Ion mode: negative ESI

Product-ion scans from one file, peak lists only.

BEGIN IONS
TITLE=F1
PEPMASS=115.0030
71.011 100
END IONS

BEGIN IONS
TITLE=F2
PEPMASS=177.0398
76.966 100
94.978 40
59.010 20
END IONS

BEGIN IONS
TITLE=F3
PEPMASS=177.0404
76.966 100
94.978 37
59.011 34
98.948 7
149.092 7
END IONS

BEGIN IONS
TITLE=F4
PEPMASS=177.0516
76.968 100
94.977 78
91.036 53
59.011 34
89.030 32
72.005 20
74.012 20
73.011 12
41.995 8
59.024 8
90.037 8
43.997 4
133.103 4
END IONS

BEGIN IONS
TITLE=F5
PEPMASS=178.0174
61.986 100
90.983 44
46.994 8
77.967 7
END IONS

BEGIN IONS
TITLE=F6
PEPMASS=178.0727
48.990 100
41.999 17
46.993 17
59.010 17
98.019 17
61.988 8
77.964 8
84.042 8
95.975 8
END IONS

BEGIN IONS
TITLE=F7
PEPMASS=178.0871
61.985 100
END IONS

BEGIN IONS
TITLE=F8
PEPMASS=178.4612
41.995 100
59.013 20
108.018 7
120.016 5
135.044 5
END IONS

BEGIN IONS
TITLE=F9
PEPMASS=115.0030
43.018 100
END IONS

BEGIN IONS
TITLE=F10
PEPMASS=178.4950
59.011 100
87.004 85
71.009 43
99.004 26
44.996 24
73.026 22
85.025 18
41.001 13
55.016 12
89.021 12
57.032 11
43.015 9
97.028 9
125.021 9
END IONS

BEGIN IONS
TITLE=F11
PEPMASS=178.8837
59.010 100
76.966 10
98.953 10
78.956 7
END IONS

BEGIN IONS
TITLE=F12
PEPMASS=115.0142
41.996 100
END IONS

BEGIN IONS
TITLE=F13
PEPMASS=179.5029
148.037 100
92.048 64
77.036 29
65.000 12
133.012 11
104.048 10
120.043 6
105.020 4
END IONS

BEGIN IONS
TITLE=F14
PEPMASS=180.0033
59.012 100
45.991 80
41.996 60
43.000 60
60.013 60
142.029 60
40.015 40
88.020 40
61.983 20
63.961 20
65.012 20
121.026 20
137.008 20
151.022 20
END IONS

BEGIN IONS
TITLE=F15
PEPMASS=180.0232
79.955 100
59.011 57
60.016 28
137.016 28
150.029 28
41.995 14
61.984 14
68.993 14
94.023 14
138.015 14
END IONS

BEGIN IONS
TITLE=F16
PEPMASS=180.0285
59.010 100
89.024 100
90.021 100
60.013 51
END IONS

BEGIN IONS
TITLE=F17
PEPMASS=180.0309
79.955 100
59.011 57
60.016 28
137.016 28
150.029 28
41.995 14
61.984 14
68.993 14
94.023 14
138.015 14
180.032 14
END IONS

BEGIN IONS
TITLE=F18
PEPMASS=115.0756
97.926 100
41.000 51
41.995 51
52.999 51
87.006 51
43.015 25
71.012 25
71.044 25
END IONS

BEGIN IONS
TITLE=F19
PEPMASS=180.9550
59.011 100
END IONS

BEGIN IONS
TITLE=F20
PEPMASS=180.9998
59.011 100
41.996 81
61.987 5
65.996 5
77.036 5
121.024 5
END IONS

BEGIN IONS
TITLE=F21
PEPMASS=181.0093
59.011 100
END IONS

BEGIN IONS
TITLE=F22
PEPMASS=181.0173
79.954 100
59.010 49
149.041 18
80.963 8
87.043 8
181.016 8
61.983 5
92.048 5
93.049 5
137.032 5
END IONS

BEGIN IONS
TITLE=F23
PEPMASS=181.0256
79.954 100
59.010 49
149.041 18
80.963 8
87.043 8
61.983 5
92.048 5
93.049 5
137.032 5
END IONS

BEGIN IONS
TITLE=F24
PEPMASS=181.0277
59.010 100
END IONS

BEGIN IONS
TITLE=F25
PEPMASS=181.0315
41.997 100
123.003 18
138.032 16
110.034 16
181.034 12
97.000 7
59.012 5
END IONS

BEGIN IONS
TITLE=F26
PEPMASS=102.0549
61.985 100
41.996 50
45.990 50
END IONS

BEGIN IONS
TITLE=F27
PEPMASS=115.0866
41.001 100
END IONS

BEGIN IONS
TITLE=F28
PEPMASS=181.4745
108.043 100
138.054 24
92.048 7
120.043 7
END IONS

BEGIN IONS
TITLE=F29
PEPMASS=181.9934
78.956 100
79.955 15
END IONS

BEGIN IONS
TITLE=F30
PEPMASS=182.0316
41.996 100
69.007 31
96.016 7
111.028 5
112.013 5
END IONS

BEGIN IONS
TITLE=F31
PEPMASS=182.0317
41.996 100
69.006 20
96.018 7
139.022 4
END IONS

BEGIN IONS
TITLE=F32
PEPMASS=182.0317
41.995 100
69.006 45
59.010 25
96.013 17
112.010 17
139.027 17
108.018 8
111.029 8
END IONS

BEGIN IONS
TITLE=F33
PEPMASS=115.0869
41.999 100
END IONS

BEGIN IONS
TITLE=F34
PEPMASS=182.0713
108.042 100
92.046 37
150.044 31
138.051 25
120.041 19
148.039 19
77.036 18
93.052 8
149.041 6
94.055 5
64.999 4
135.018 4
END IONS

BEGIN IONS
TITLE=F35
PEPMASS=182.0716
108.042 100
92.046 37
150.044 31
138.051 25
120.041 19
148.039 19
77.036 18
93.052 8
149.041 6
94.055 5
64.999 4
135.018 4
END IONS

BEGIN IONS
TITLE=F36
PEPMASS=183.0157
68.994 100
41.995 89
44.995 27
61.989 27
97.000 27
109.012 27
59.011 21
123.003 21
137.006 21
51.022 14
69.005 14
112.980 14
112.997 14
124.012 14
END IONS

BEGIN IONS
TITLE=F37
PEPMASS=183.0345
68.992 100
61.987 63
109.016 17
59.011 13
44.997 11
112.983 11
123.006 11
124.015 11
41.997 8
95.008 8
137.006 8
153.008 8
43.000 5
43.999 5
END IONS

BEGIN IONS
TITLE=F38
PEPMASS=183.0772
109.045 100
59.012 61
68.992 61
58.027 24
87.041 24
92.047 24
109.014 24
112.980 24
121.048 24
134.959 24
138.052 24
139.056 24
77.035 12
93.048 12
END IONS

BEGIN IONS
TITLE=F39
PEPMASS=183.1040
109.044 100
68.992 55
139.057 35
108.043 28
87.043 13
121.047 13
93.051 11
95.011 8
44.996 5
59.011 5
61.984 5
92.048 5
109.012 5
112.985 5
END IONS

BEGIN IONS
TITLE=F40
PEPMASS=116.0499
59.011 100
116.048 51
END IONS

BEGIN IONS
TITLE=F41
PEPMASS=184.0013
78.956 100
96.966 51
END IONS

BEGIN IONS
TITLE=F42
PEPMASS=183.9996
41.996 100
97.985 58
97.002 19
112.995 10
END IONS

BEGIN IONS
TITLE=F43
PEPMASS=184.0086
81.948 100
79.955 30
82.958 20
96.967 20
45.988 10
68.995 10
80.962 10
110.016 10
122.989 10
138.013 10
END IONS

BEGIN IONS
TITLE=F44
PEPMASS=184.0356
61.985 100
45.992 50
80.959 50
112.945 50
48.972 25
97.060 25
104.020 25
111.930 25
END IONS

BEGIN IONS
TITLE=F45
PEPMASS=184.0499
108.043 100
110.047 54
140.060 29
109.045 27
138.054 21
92.049 11
120.044 10
122.051 7
139.058 6
94.055 5
END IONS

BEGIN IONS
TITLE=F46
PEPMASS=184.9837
89.024 100
118.995 60
43.016 20
59.008 20
61.982 20
68.992 20
END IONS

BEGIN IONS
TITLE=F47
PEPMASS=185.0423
59.011 100
89.022 26
103.036 23
41.000 4
43.015 4
44.997 4
END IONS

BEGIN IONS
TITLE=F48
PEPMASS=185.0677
41.996 100
73.038 31
128.042 17
71.021 12
89.022 11
END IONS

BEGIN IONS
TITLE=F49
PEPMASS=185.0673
41.996 100
73.037 30
128.045 17
71.022 16
89.020 6
END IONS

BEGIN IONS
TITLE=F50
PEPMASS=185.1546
59.010 100
40.996 51
41.995 51
79.956 51
83.048 51
89.020 51
96.957 51
113.093 51
125.089 51
157.069 51
END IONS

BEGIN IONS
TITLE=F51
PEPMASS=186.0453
114.022 100
42.002 19
59.013 19
186.045 19
44.020 9
61.986 9
71.011 9
END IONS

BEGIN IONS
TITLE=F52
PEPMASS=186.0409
41.000 100
41.995 100
59.010 51
61.984 51
73.025 51
79.959 51
82.029 51
96.956 51
109.039 51
126.049 51
171.049 51
END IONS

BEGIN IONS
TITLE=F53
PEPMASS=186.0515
41.995 100
103.054 57
119.044 53
101.037 49
59.010 39
72.988 39
42.997 20
68.993 20
77.034 20
91.053 20
117.027 20
147.043 20
55.027 10
57.043 10
END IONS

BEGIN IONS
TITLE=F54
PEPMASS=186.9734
107.049 100
79.959 21
59.011 11
END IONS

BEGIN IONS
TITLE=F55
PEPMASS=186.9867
59.013 100
61.987 57
41.996 38
68.995 19
112.007 19
112.013 19
112.930 19
131.055 19
144.024 19
144.041 19
END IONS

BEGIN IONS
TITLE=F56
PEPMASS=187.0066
107.047 100
79.955 10
59.015 5
END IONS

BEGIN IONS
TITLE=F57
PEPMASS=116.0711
99.924 100
44.997 60
41.996 40
59.012 40
52.016 20
END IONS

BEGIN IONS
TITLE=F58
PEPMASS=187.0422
115.019 100
42.996 18
187.039 12
71.011 4
END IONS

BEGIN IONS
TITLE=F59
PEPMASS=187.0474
115.018 100
42.997 16
END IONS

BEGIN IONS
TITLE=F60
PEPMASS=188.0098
65.991 100
65.997 100
88.037 100
89.010 100
144.014 100
END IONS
